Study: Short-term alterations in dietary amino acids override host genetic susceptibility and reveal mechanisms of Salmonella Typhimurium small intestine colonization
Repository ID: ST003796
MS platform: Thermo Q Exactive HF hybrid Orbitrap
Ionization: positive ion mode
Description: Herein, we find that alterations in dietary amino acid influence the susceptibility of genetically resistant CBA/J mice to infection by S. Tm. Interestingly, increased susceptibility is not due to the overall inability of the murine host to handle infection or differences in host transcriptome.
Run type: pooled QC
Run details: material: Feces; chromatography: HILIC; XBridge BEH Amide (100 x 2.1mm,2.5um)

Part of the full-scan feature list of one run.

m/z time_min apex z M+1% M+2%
431.9841 6.17 1.1e6 1 13 -
499.9715 6.17 1.1e6 1 11 -
974.8128 6.17 7.4e5 1 18 -
567.9589 6.17 7.3e5 1 12 -
242.1580 6.17 4.6e5 - - -
148.0039 6.18 9.4e5 - - -
838.8380 6.19 1.3e6 - - -
906.8253 6.19 9.3e5 - - -
241.1546 6.19 3.1e6 - - -
634.8759 6.19 2.8e6 1 12 6
702.8632 6.19 2.5e6 1 13 -
804.8442 6.19 5.0e5 1 16 -
372.1029 6.20 6.9e5 - - -
770.8506 6.20 1.9e6 1 14 -
70.0652 6.20 1.5e6 - - -
736.8568 6.20 4.4e5 1 20 -
577.9104 6.21 6.0e5 1 11 -
373.9480 6.22 1.4e6 1 6 5
305.9606 6.22 2.5e6 1 5 2
441.9355 6.22 1.1e6 1 7 5
509.9231 6.22 8.2e5 - - -
189.1235 6.23 4.4e5 - - -
713.8851 6.23 4.1e5 1 13 -
237.9733 6.23 1.6e6 1 3 5
645.8978 6.23 4.4e5 1 15 -
148.0040 6.24 2.5e6 1 3 5
639.2743 6.25 4.2e5 1 33 -
241.1547 6.25 2.5e6 - - -
225.1459 6.25 6.2e5 - - -
617.2926 6.26 1.1e6 - - -
154.0952 6.26 5.0e5 1 7 -
270.1561 6.27 1.0e6 - - -
868.9399 6.27 5.5e5 - - -
184.0946 6.28 5.6e5 1 9 -
160.0969 6.29 4.0e5 - - -
162.1126 6.29 2.0e6 - - -
74.0965 6.30 2.7e6 - - -
857.4475 6.30 9.3e5 2 95 -
868.4385 6.30 6.0e5 1 51 -
160.0970 6.32 5.2e5 - - -
200.1395 6.32 4.9e5 1 10 -
116.0706 6.34 2.7e6 - - -
241.1548 6.34 2.6e6 - - -
695.3784 6.34 7.3e5 1 34 8
74.0965 6.35 2.6e6 - - -
116.0706 6.36 2.7e6 - - -
162.1126 6.36 1.5e6 - - -
497.1337 6.36 4.9e5 1 23 -
141.0660 6.36 5.0e5 - - -
187.1079 6.37 1.7e6 - - -
162.1126 6.38 1.8e6 - - -
401.2871 6.39 7.8e5 1 19 -
116.0706 6.39 2.2e6 - - -
162.1126 6.39 2.0e6 - - -
259.0926 6.39 1.7e6 1 11 -
280.1293 6.39 1.0e6 - - -
290.1710 6.39 7.7e5 1 13 -
281.0744 6.39 4.4e5 - - -
302.1111 6.40 1.2e6 - - -
74.0964 6.41 3.0e6 - - -
389.1318 6.41 1.9e6 - - -
294.1423 6.41 5.2e5 1 12 -
282.1424 6.41 1.4e6 - - -
260.1606 6.41 8.7e5 1 12 -
367.1438 6.41 7.7e5 - - -
312.1529 6.42 1.5e6 - - -
266.1599 6.42 1.3e6 1 15 -
317.1820 6.42 1.3e6 1 14 -
417.2455 6.42 1.3e6 1 19 8
277.0894 6.42 5.4e5 1 13 -
221.0423 6.42 4.2e5 - - -
213.1235 6.42 2.5e6 - - -
331.1975 6.43 1.1e6 - - -
366.0950 6.43 4.9e5 - - -
353.1795 6.43 1.5e6 1 15 -
233.1497 6.43 9.5e5 1 12 -
384.1143 6.43 6.3e5 1 19 -
539.2802 6.43 3.9e5 1 24 -
592.3067 6.43 2.1e6 1 29 6
383.1160 6.43 1.9e6 - - -
570.3247 6.43 1.2e6 1 30 -
383.1900 6.43 4.9e5 1 18 -
118.0862 6.44 1.4e6 - - -
244.0793 6.44 4.2e5 - - -
295.1289 6.45 8.5e5 - - -
482.2586 6.45 6.0e5 1 23 -
214.1299 6.46 3.2e6 1 10 -
311.1318 6.46 7.3e5 - - -
143.0817 6.46 6.1e5 - - -
365.1797 6.46 4.6e5 - - -
114.0662 6.46 4.0e5 - - -
524.2694 6.47 5.3e5 - - -
411.2214 6.47 4.2e5 1 21 -
326.1686 6.47 6.8e5 1 19 -
442.1698 6.47 4.3e5 - - -
246.1450 6.48 2.4e6 - - -
209.1035 6.49 4.8e5 - - -
424.2166 6.49 4.7e5 - - -
464.2175 6.49 4.2e5 - - -
124.0870 6.49 2.4e6 - - -
244.1116 6.49 7.1e5 - - -
523.2852 6.49 5.0e5 1 22 -
486.1994 6.50 4.9e5 1 23 -
304.1867 6.50 5.5e5 - - -
156.0326 6.50 1.0e6 - - -
402.2348 6.51 4.1e5 - - -
124.0870 6.52 3.3e6 1 8 -
219.1341 6.52 2.5e6 - - -
650.3120 6.52 2.0e6 1 31 6
452.2480 6.52 1.1e6 1 20 -
628.3302 6.53 2.3e6 1 28 6
460.2766 6.53 1.6e6 1 20 -
156.0326 6.53 1.4e6 1 5 5
118.0862 6.53 1.2e6 - - -
430.2661 6.53 7.8e5 1 20 -
687.4036 6.53 4.3e5 1 44 -
178.0146 6.53 3.9e5 - - -
638.8693 6.54 4.1e5 - - -
239.1140 6.55 8.0e5 1 12 -
494.2587 6.56 3.2e6 1 22 3
472.2767 6.56 2.1e6 1 22 -
637.8664 6.56 1.3e6 2 75 -
208.1810 6.56 7.8e5 - - -
251.1061 6.56 6.1e5 - - -
337.1506 6.56 4.1e5 1 21 -
241.1159 6.56 2.0e6 1 10 -
648.8572 6.56 5.1e5 - - -
225.1459 6.56 4.9e5 - - -
266.0748 6.56 4.1e5 - - -
190.1075 6.57 2.2e6 - - -
359.1325 6.57 5.1e5 1 17 -
953.6029 6.58 8.3e5 - - -
649.3589 6.58 4.2e5 - - -
354.1635 6.58 4.0e5 1 15 -
190.1075 6.59 3.2e6 1 9 -
312.1529 6.59 1.2e6 1 13 -
477.3052 6.59 1.2e6 2 60 -
324.1531 6.59 5.4e5 1 17 -
468.2430 6.59 5.3e5 1 23 -
375.1874 6.59 5.1e5 1 17 -
253.1184 6.59 1.2e6 - - -
332.1815 6.59 8.2e5 1 18 -
220.1374 6.59 6.6e5 - - -
504.3181 6.59 4.5e5 - - -
446.2610 6.60 5.0e5 1 28 -
310.1761 6.61 2.8e6 - - -
302.1710 6.61 1.3e6 1 18 -
290.1710 6.61 1.0e6 - - -
587.3400 6.61 7.8e5 1 26 -
346.1973 6.61 6.2e5 1 19 -
884.4381 6.61 5.9e5 2 99 -
321.1156 6.61 5.1e5 - - -
244.0793 6.61 4.4e5 - - -
366.1661 6.61 4.3e5 1 24 -
644.4342 6.61 4.8e5 - - -
219.0267 6.61 4.3e5 - - -
383.1160 6.61 2.1e6 1 13 -
175.1079 6.61 1.4e6 - - -
247.1290 6.61 7.3e5 1 10 -
204.0561 6.62 1.6e6 1 23 -
609.3219 6.62 5.5e5 - - -
198.0974 6.62 5.5e5 - - -
311.1793 6.62 5.1e5 - - -
258.1337 6.63 5.0e5 - - -
257.1496 6.63 4.9e5 1 19 -
73.5371 6.63 4.2e5 - - -
373.2809 6.63 1.3e6 1 24 -
316.1868 6.63 4.1e5 - - -
173.0922 6.64 2.1e6 1 8 -
344.1816 6.64 9.9e5 - - -
463.2187 6.64 4.3e5 1 24 -
207.0799 6.64 9.3e5 - - -
615.3348 6.64 5.8e5 - - -
230.1388 6.64 4.5e5 - - -
118.0862 6.64 1.3e6 - - -
328.1866 6.64 9.7e5 1 15 -
317.1400 6.64 7.7e5 - - -
296.1590 6.64 7.0e5 - - -
211.0714 6.65 4.9e5 - - -
333.1553 6.65 8.4e5 1 17 -
175.1079 6.66 2.8e6 - - -
616.3665 6.66 1.1e6 1 31 6
637.3167 6.66 5.2e5 1 30 -
353.1795 6.66 2.4e6 1 17 -
184.0718 6.66 2.2e6 1 8 -
331.1975 6.66 1.5e6 1 15 -
334.1396 6.66 1.3e6 1 23 -
197.0898 6.66 1.3e6 1 10 -
260.1606 6.66 7.1e5 - - -
638.3483 6.66 5.8e5 1 39 -
477.2124 6.66 4.7e5 1 18 -
724.3511 6.66 4.6e5 1 37 -
498.3399 6.66 4.4e5 - - -
482.2586 6.66 4.0e5 - - -
282.1424 6.67 5.4e5 - - -
141.0659 6.68 7.3e5 - - -
277.0895 6.68 1.1e6 - - -
211.1054 6.68 6.7e5 1 10 -
130.0500 6.69 1.3e6 - - -
188.1030 6.69 4.9e5 - - -
